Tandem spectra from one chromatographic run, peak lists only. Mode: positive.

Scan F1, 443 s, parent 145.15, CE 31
>30%: m/z 127.05, 85.13
10-30%: m/z 99.11

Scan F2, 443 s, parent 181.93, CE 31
>30%: m/z 135.12, 134.15, 133.10
10-30%: m/z 164.01, 163.15
<10%: m/z 154.14, 136.11

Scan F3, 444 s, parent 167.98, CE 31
>30%: m/z 151.15, 150.03, 149.04, 140.12, 138.94, 121.15
10-30%: m/z 125.20, 124.35, 123.08, 122.20, 107.08
<10%: m/z 137.26, 135.03, 126.23, 109.15, 105.00

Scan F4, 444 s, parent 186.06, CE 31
>30%: m/z 170.01, 169.07, 168.24, 167.07, 110.17
10-30%: m/z 157.14, 151.18, 143.02, 139.18, 123.21, 120.07, 95.11
<10%: m/z 158.22, 150.33, 149.23, 140.16, 138.01, 126.20, 125.18, 111.21, 104.12, 77.21

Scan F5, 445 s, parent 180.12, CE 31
>30%: m/z 163.07, 162.11, 134.15, 133.12
10-30%: m/z 161.17, 152.09, 151.05, 135.19
<10%: m/z 132.12

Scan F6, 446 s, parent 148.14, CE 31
>30%: m/z 130.08, 129.09, 102.12
10-30%: m/z 101.07
<10%: m/z 131.12, 121.06, 88.15

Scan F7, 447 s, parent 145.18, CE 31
>30%: m/z 127.05, 85.12
10-30%: m/z 99.10
<10%: m/z 103.20, 86.16

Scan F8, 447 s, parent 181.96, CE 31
>30%: m/z 135.11, 134.16, 133.13
10-30%: m/z 164.01, 163.16, 154.16
<10%: m/z 153.13, 136.16

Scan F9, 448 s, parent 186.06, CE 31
>30%: m/z 170.05, 169.11, 168.23, 167.10, 110.11
10-30%: m/z 157.13, 151.09, 143.04, 140.15, 139.14, 123.18, 120.13
<10%: m/z 158.18, 153.03, 149.20, 138.16, 126.10, 125.15, 111.20, 104.12, 95.11, 77.16

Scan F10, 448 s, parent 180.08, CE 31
>30%: m/z 163.05, 162.00, 134.12, 133.09
10-30%: m/z 161.03, 152.07, 150.99, 135.11
<10%: m/z 146.99, 145.15, 138.15, 132.18, 105.19

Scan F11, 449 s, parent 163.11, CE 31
>30%: m/z 107.07
10-30%: m/z 146.04, 145.04, 133.91, 132.04, 117.07, 89.11
<10%: m/z 144.03, 135.04, 130.99, 127.09, 119.07, 118.06, 105.08, 101.17

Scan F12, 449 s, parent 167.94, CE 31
>30%: m/z 150.03, 149.08, 121.11
10-30%: m/z 151.18, 140.15, 139.19, 125.17, 123.07, 122.13, 107.19
<10%: m/z 135.01, 126.14, 124.16, 111.18, 109.17, 105.13

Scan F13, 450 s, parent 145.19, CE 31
>30%: m/z 127.03, 85.12
10-30%: m/z 99.10
<10%: m/z 103.10, 86.11

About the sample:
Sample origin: Rattus norvegicus
Acquired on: Thermo Q Exactive Orbitrap
Sample: method: positive mode, reversed phase C18-PFP; material: brain tissue; chromatography: Reversed phase; ACE Excel 2 C18-PFP (100 x 2.1mm, 2um)
Dataset: Cocaine administration and withdrawal
